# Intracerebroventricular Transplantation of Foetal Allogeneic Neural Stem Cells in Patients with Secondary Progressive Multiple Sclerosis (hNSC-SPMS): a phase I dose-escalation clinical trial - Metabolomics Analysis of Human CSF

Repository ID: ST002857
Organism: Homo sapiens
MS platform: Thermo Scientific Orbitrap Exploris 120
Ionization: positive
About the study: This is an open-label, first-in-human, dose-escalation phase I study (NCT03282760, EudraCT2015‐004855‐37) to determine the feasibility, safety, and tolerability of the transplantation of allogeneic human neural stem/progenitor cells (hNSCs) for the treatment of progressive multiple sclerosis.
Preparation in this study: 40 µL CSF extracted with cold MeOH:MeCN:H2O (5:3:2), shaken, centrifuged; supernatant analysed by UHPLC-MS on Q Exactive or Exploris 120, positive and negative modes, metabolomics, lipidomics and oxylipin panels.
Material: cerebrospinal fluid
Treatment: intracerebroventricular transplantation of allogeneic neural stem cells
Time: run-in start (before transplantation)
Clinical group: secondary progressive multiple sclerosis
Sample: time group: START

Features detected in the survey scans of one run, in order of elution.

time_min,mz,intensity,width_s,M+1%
0.91,305.9673,6.0e4,1,-
0.91,205.9871,5.6e4,1,-
0.91,272.0078,4.9e4,1,-
0.91,643.0351,4.9e4,1,-
0.91,107.0398,4.8e4,3,-
0.91,286.9832,4.7e4,1,-
0.91,202.0291,4.4e4,3,-
0.91,256.1027,4.4e4,2,-
0.91,294.9594,4.2e4,1,-
0.91,460.9628,4.1e4,1,-
0.91,189.0082,3.9e4,3,-
0.91,252.9720,3.8e4,1,-
0.91,445.1202,5.8e5,68,-
0.91,250.0380,4.5e5,1,11
0.91,236.9982,4.4e5,2,-
0.91,141.9586,4.1e5,57,-
0.91,119.0857,4.0e5,19,-
0.91,359.3157,3.0e5,62,26
0.91,74.0600,2.9e5,1,-
0.91,113.0347,2.3e5,1,-
0.91,219.9665,2.2e5,2,-
0.91,152.0473,1.9e5,10,-
0.91,230.9825,1.9e5,4,21
0.91,447.1165,1.3e5,68,-
0.91,245.0767,1.0e5,1,-
0.91,99.0137,1.0e5,3,-
0.91,299.0618,9.7e4,56,-
0.91,201.9557,9.2e4,2,-
0.91,480.1573,7.4e4,55,-
0.91,291.9512,6.8e4,2,-
0.91,217.0032,5.3e4,7,-
0.91,189.0393,4.1e4,1,-
0.91,391.1087,3.9e4,25,-
0.91,241.2162,3.8e4,65,-
0.92,84.0445,4.6e5,13,-
0.92,261.0581,4.6e5,3,8
0.92,136.0758,1.9e5,1,-
0.92,116.0708,1.6e5,2,-
0.92,184.0580,1.5e5,2,-
0.92,355.0699,1.3e5,64,-
0.92,147.0441,1.1e5,1,-
0.92,117.0548,1.0e5,54,-
0.92,126.0551,1.0e5,60,-
0.92,136.0618,7.5e4,67,-
0.92,99.0443,7.2e4,54,-
0.92,123.0442,7.2e4,1,-
0.92,365.1934,5.7e4,5,-
0.92,451.0073,4.9e4,2,-
0.92,109.5154,4.7e4,9,-
0.92,87.0442,4.6e4,18,-
0.92,272.0200,4.4e4,1,-
0.92,76.0393,4.3e4,5,-
0.92,313.2738,7.1e5,67,22
0.92,297.0825,3.6e5,65,-
0.92,373.0981,3.2e5,65,-
0.92,162.0761,2.0e5,2,-
0.92,224.0632,1.3e5,65,-
0.92,132.0656,1.0e5,2,-
0.92,203.0526,1.0e5,4,-
0.92,229.0319,9.2e4,4,-
0.92,353.2663,8.0e4,15,-
0.92,140.0685,6.5e4,3,-
0.92,120.0657,4.4e4,3,-
0.93,114.0551,1.3e5,4,-
0.93,389.1119,1.3e5,67,-
0.93,154.0475,1.1e5,2,-
0.93,86.0602,5.9e4,3,-
0.93,205.0641,3.4e5,2,-
0.94,181.0529,3.3e5,2,-
0.94,448.2907,1.3e5,27,29
0.94,327.0800,2.7e5,5,13
0.94,170.9816,1.0e5,9,-
0.94,148.0605,1.0e5,5,-
0.94,186.0086,5.0e4,7,-
0.94,305.0980,4.9e5,5,12
0.94,190.9875,2.1e5,8,-
0.94,191.0550,5.1e4,6,-
0.94,213.0369,3.8e4,3,-
0.95,126.9717,1.6e5,7,-
0.95,135.0805,4.0e4,11,-
0.96,99.0139,1.5e5,3,-
0.96,142.9665,1.2e5,8,-
0.96,214.0036,8.2e4,9,-
0.96,341.3050,1.1e5,67,-
0.96,90.0084,7.9e4,3,-
0.96,101.0118,4.9e4,8,-
0.97,253.2162,1.1e5,67,-
0.98,372.1004,4.3e5,65,-
0.98,391.0912,9.9e4,54,27
0.99,120.0809,2.6e5,3,-
0.99,99.0138,1.5e5,1,-
0.99,110.5218,5.7e4,7,-
0.99,100.0141,1.2e5,32,-
0.99,298.0816,8.4e4,56,-
0.99,112.5197,3.9e4,2,-
1.00,86.0966,4.9e5,7,5
1.00,299.0793,5.3e4,58,-
1.00,429.0887,4.5e4,58,-
1.00,447.1003,4.2e4,54,-
1.01,99.0138,1.5e5,3,-
1.01,71.0290,6.6e4,7,-
1.02,90.0551,7.5e4,16,-
1.02,537.1498,6.9e4,67,-
1.02,112.5195,4.5e4,2,-
1.02,155.0028,3.9e4,8,-
1.03,281.2475,9.1e4,59,-
1.03,594.1583,8.7e4,68,-
1.05,90.0085,8.6e4,2,-
1.05,110.5219,6.9e4,3,-
1.05,221.9821,5.1e4,6,-
1.05,244.9981,9.0e4,9,-
1.05,113.5281,4.7e4,49,-
1.06,99.0138,1.6e5,1,-
1.06,203.9716,5.7e4,7,-
1.06,90.0083,8.5e4,2,-
1.07,168.0631,4.9e4,6,-
1.07,466.8174,4.2e4,40,-
1.07,257.1132,3.9e4,5,-
1.07,356.0693,3.8e4,28,-
1.07,173.0784,5.1e4,6,-
1.07,237.2213,6.6e4,67,-
1.07,154.9669,5.1e4,51,-
1.07,256.2352,3.9e4,60,-
1.08,90.5071,3.9e5,65,-
1.08,99.0138,1.6e5,2,-
1.08,129.0660,7.6e4,10,-
1.08,271.0925,4.5e4,5,-
1.09,153.0659,2.0e5,6,-
1.11,204.0267,1.2e5,8,-
1.12,149.0449,1.0e5,55,-
1.12,83.5359,9.2e4,40,-
1.12,194.0424,7.2e4,6,-
1.12,485.8121,5.6e4,56,-
1.12,250.0506,4.8e4,5,-
1.12,230.9883,4.6e4,6,-
1.12,222.9957,4.0e4,6,-
1.12,204.9852,1.3e5,6,-
1.12,669.1754,4.0e4,62,-
1.12,233.9799,7.1e4,5,-
1.12,176.0318,5.4e4,6,-
1.12,131.9037,4.5e4,56,-
1.12,116.9621,3.8e4,41,-
1.13,110.5219,7.5e4,3,-
1.13,230.9848,6.6e4,5,-
1.13,207.9723,6.5e4,7,-
1.13,189.9617,1.0e5,6,-
1.14,217.9567,2.9e5,6,-
1.14,209.9641,1.3e5,6,-
1.14,555.1763,7.1e4,62,-
1.14,81.5206,3.5e5,51,-
1.14,256.2635,1.3e5,67,-
1.14,250.9907,8.4e4,8,-
1.14,556.1726,5.1e4,62,-
1.14,217.0343,4.0e4,65,-
1.15,157.9885,4.7e4,33,-
1.15,112.5198,4.4e4,5,-
1.15,110.5218,5.7e4,1,-
1.15,102.5529,4.3e4,9,-
1.16,100.0113,6.3e5,61,-
1.16,116.0528,2.0e5,9,-
1.16,702.2140,3.8e4,41,-
1.17,327.2531,4.8e4,65,-
1.17,90.0085,1.0e5,8,-
1.17,110.5218,5.8e4,1,-
1.18,467.8014,6.4e4,54,-
1.18,78.9990,5.2e4,19,-
1.19,554.1762,1.5e5,63,-
1.19,83.0375,8.0e4,38,-
1.20,629.1956,6.6e4,63,-
1.20,333.2910,4.1e4,55,-
1.21,155.0028,5.2e4,6,-
1.21,99.0139,1.9e5,10,-
1.22,101.5089,1.2e5,57,-
1.22,466.1271,5.2e4,57,-
1.23,112.5197,4.1e4,5,-
1.23,110.5219,6.2e4,3,-
1.24,110.5417,4.5e4,14,-
1.25,178.9907,4.0e4,59,-
1.25,98.0138,2.4e5,65,-
1.26,90.0085,1.2e5,4,-
1.27,297.2424,1.2e5,67,-
1.27,303.2530,8.1e4,59,-
1.28,108.5177,1.1e5,53,-
1.28,110.5218,5.7e4,2,-
1.29,91.0060,1.6e5,55,-
1.29,101.0599,5.0e4,4,-
1.30,195.9934,8.6e4,52,-
1.30,255.2319,2.1e5,67,-
1.30,283.2632,1.9e5,66,21
1.30,465.1271,1.8e5,60,-
1.30,91.5048,1.5e5,59,-
1.30,113.9639,4.5e5,54,-
1.30,114.9717,1.8e5,51,-
1.30,70.0125,1.7e5,44,-
1.30,128.9044,4.2e4,55,-
1.31,182.9851,3.8e5,60,-
1.31,130.9665,3.6e5,45,-
1.31,121.0649,3.2e5,58,-
1.31,101.0963,1.2e5,51,-
1.31,131.9744,1.1e5,54,-
1.31,117.9597,4.9e4,51,-
1.31,332.2877,3.2e5,66,-
1.31,200.9723,1.7e5,53,-
1.31,115.9643,1.2e5,54,-
1.31,90.0085,1.0e5,4,-
1.32,343.2116,2.7e5,68,-
1.32,167.0554,1.7e5,58,-
1.32,143.0396,8.6e4,43,-
1.32,269.1384,8.1e4,67,-
1.32,88.0232,5.2e4,14,-
1.32,171.9930,4.9e5,47,-
1.32,176.0134,8.4e4,50,-
1.32,125.9864,7.3e4,61,-
1.33,169.9603,4.2e4,40,-
1.33,145.0353,3.9e4,49,-
1.33,99.0139,1.8e5,4,-
1.33,110.5219,6.0e4,4,-
1.34,405.2385,1.3e5,68,-
1.34,367.1501,1.2e5,13,-
1.35,79.0179,2.7e5,50,-
1.35,87.0806,1.8e5,51,-
1.35,83.0856,4.0e4,31,-
1.35,113.0711,3.8e4,14,-
1.36,186.9809,9.0e4,58,-
1.36,84.0809,9.7e4,16,-
1.36,83.0388,4.2e4,8,-
1.37,90.0085,9.2e4,4,-
1.37,262.0921,1.0e5,12,-
1.37,113.0599,4.3e4,32,-
1.39,99.0138,1.8e5,2,-
1.39,239.2369,8.1e4,58,-
1.39,148.9770,3.6e5,45,-
1.39,114.0735,1.1e5,52,-
1.39,110.5219,5.7e4,4,-
1.39,112.5198,4.2e4,4,-
1.40,130.0081,7.7e4,47,-
1.40,120.0237,5.7e4,42,-
1.40,101.0599,4.4e4,2,-
1.41,148.0185,5.1e4,32,-
1.41,88.0043,4.4e4,41,-
1.42,99.0138,1.8e5,3,-
1.42,119.5280,7.5e4,53,-
1.42,91.0276,5.9e4,21,-
1.42,630.1920,4.6e4,54,-
1.43,151.9497,1.1e5,52,-
1.44,171.9591,4.1e4,51,-
1.45,158.0029,3.5e5,50,-
1.45,101.0118,4.5e4,21,-
1.45,173.0808,4.4e4,34,-
1.45,90.0085,9.1e4,8,-
1.45,110.5218,5.8e4,2,-
1.45,159.0651,4.2e4,57,-
1.46,283.1904,4.1e4,65,-
1.46,120.0809,3.2e5,14,-
1.48,87.0041,1.9e5,54,-
1.48,110.5218,6.0e4,3,-
1.49,99.0138,1.6e5,3,-
1.50,112.5196,4.3e4,4,-
1.51,257.2475,4.1e4,51,-
1.52,99.0139,1.8e5,3,-
1.53,149.9529,1.9e5,54,-
1.54,279.2319,4.9e4,65,-
1.55,90.0085,8.7e4,2,-
1.55,110.5219,5.7e4,5,-
1.55,169.9976,3.8e4,29,-
1.56,223.9884,1.7e5,59,-
1.56,100.0141,1.1e5,23,-
1.57,153.9485,7.5e4,47,-
1.57,122.0578,5.0e4,13,-
1.58,100.0759,6.3e5,23,5
1.58,112.5197,4.3e4,8,-
1.60,167.9634,7.0e4,38,-
1.60,173.0807,3.9e4,5,-
1.61,99.0138,1.7e5,2,-
1.61,110.5219,5.8e4,3,-
1.61,441.1886,4.1e4,25,-
1.65,90.0084,7.6e4,2,-
1.66,120.0890,4.5e4,55,-
1.67,103.0392,1.9e5,52,-
1.67,159.9647,1.0e5,40,-
1.67,259.4019,4.9e4,33,-
1.67,99.0139,1.5e5,6,-
1.67,255.3755,8.4e4,10,-
1.68,119.0857,4.2e5,40,-
1.68,369.3516,6.5e4,62,-
1.68,236.9387,5.6e4,32,-
1.68,300.2614,4.7e4,20,-
1.68,163.9402,4.5e4,28,-
1.68,115.0391,9.3e4,56,-
1.68,129.0547,7.3e4,54,-
1.68,265.2526,4.7e4,57,-
1.70,361.2222,2.4e5,68,-
1.70,176.9719,6.9e5,44,4
1.70,199.9879,3.9e5,45,-
1.70,303.8838,2.5e5,10,-
1.70,292.3757,1.5e5,10,21
1.70,170.0964,1.3e5,67,-
1.70,148.9584,5.3e4,7,-
1.70,174.9766,4.7e4,34,-
1.70,177.9671,4.7e4,52,-
1.71,156.9660,2.1e5,39,-
1.71,204.9668,1.5e5,31,-
1.71,90.0085,9.6e4,4,-
1.71,184.9609,7.9e4,31,-
1.71,96.9611,3.9e4,41,-
1.71,275.8888,1.5e5,11,-
1.71,194.1176,1.3e5,2,-
1.72,227.9828,6.2e4,11,-
1.73,110.5219,6.2e4,5,-
1.73,173.0808,4.9e4,5,-
1.73,247.1665,1.3e5,1,-
1.74,252.0727,3.1e5,1,-
1.74,406.0970,7.8e4,1,-
1.74,173.0784,7.7e4,1,-
1.74,220.1179,1.8e5,2,-
1.74,156.0422,5.5e4,14,-
1.75,90.0084,7.8e4,3,-
1.75,232.1544,8.6e4,2,-
1.75,187.1441,6.6e4,1,-
1.75,219.1068,6.6e5,1,-
1.75,149.9560,3.5e5,12,-
1.75,266.8835,1.0e5,3,-
1.75,110.5218,8.0e4,2,-
1.75,291.3781,4.4e4,9,-
1.76,217.1046,2.0e5,1,-
1.76,173.1285,8.5e4,2,-
1.76,195.1228,6.8e4,2,-
1.76,210.1125,4.2e4,1,-
1.76,413.1416,3.7e5,1,-
1.77,157.0836,6.1e5,2,5
1.77,247.1289,2.0e5,1,-
1.77,136.1122,1.0e5,2,-
1.77,261.1309,4.5e5,1,-
1.77,239.1489,3.2e5,1,-
1.77,145.9855,9.6e4,3,-
1.77,258.2178,7.9e4,1,-
1.77,223.0843,4.2e4,1,-
1.78,152.1070,2.2e5,1,-
1.78,170.1176,1.5e5,1,-
1.78,194.9750,7.2e4,41,-
1.78,154.1227,4.2e5,1,-
1.78,261.1445,1.7e5,1,-
1.78,159.0917,9.8e4,1,-
1.78,123.9645,8.2e4,3,-
1.78,156.1019,7.4e4,2,-
1.78,752.5177,7.4e4,1,-
1.78,103.9556,5.4e4,3,-
1.78,257.1471,4.7e4,3,-
1.78,155.1067,4.6e4,3,-
1.79,305.1571,3.7e5,1,-
1.79,195.1128,3.4e5,1,-
1.79,154.9903,2.7e5,51,-
1.79,140.0683,2.4e5,9,-
1.79,283.1751,2.2e5,1,-
1.79,300.2017,1.9e5,1,-
1.79,121.9663,1.7e5,3,-
1.79,192.9762,1.2e5,35,-
1.79,209.1648,1.1e5,1,-
1.79,156.9907,1.0e5,12,-
1.79,272.2301,6.8e4,20,-
1.79,115.0755,6.2e4,2,-
1.79,411.0938,5.9e4,5,-
1.79,83.0604,5.3e4,2,-
1.79,634.1511,5.0e4,3,-
1.79,158.9860,4.8e4,7,-
1.79,561.1281,4.8e4,5,-
1.79,194.1176,4.1e4,2,-
1.79,105.9538,3.9e4,3,-
1.79,190.9793,2.0e5,42,-
1.79,158.0964,1.4e5,1,-
1.79,295.1289,1.2e5,1,-
1.79,485.1128,1.2e5,10,34
1.79,197.1285,1.0e5,1,-
1.79,227.1252,9.5e4,1,-
1.79,112.5196,4.9e4,7,-
1.79,163.0342,4.9e4,1,-
1.79,229.1367,4.7e4,1,-
1.80,344.2279,3.3e5,1,-
1.80,349.1833,2.6e5,1,-
1.80,99.0139,1.7e5,6,-
1.80,303.9992,1.6e5,1,-
1.80,327.2014,1.3e5,1,-
1.80,169.0347,4.9e4,1,-
1.80,183.0992,2.7e5,1,-
1.80,246.1700,2.7e5,1,-
1.80,247.1441,2.5e5,1,-
1.80,150.1278,1.1e5,1,-
1.80,744.4984,9.2e4,1,-
1.80,225.1096,8.9e4,2,-
1.80,909.9416,7.3e4,1,-
1.80,160.0968,6.5e4,1,-
1.80,201.1111,4.2e4,4,-
1.80,158.1176,4.4e5,1,-
1.80,180.0995,3.6e5,1,-
1.80,393.2095,2.4e5,1,-
1.80,178.1120,1.2e5,1,-
1.80,195.0918,5.3e4,1,-
1.81,830.3559,1.2e5,1,-
1.81,835.8571,5.7e5,1,46
1.81,955.0501,5.2e5,1,-
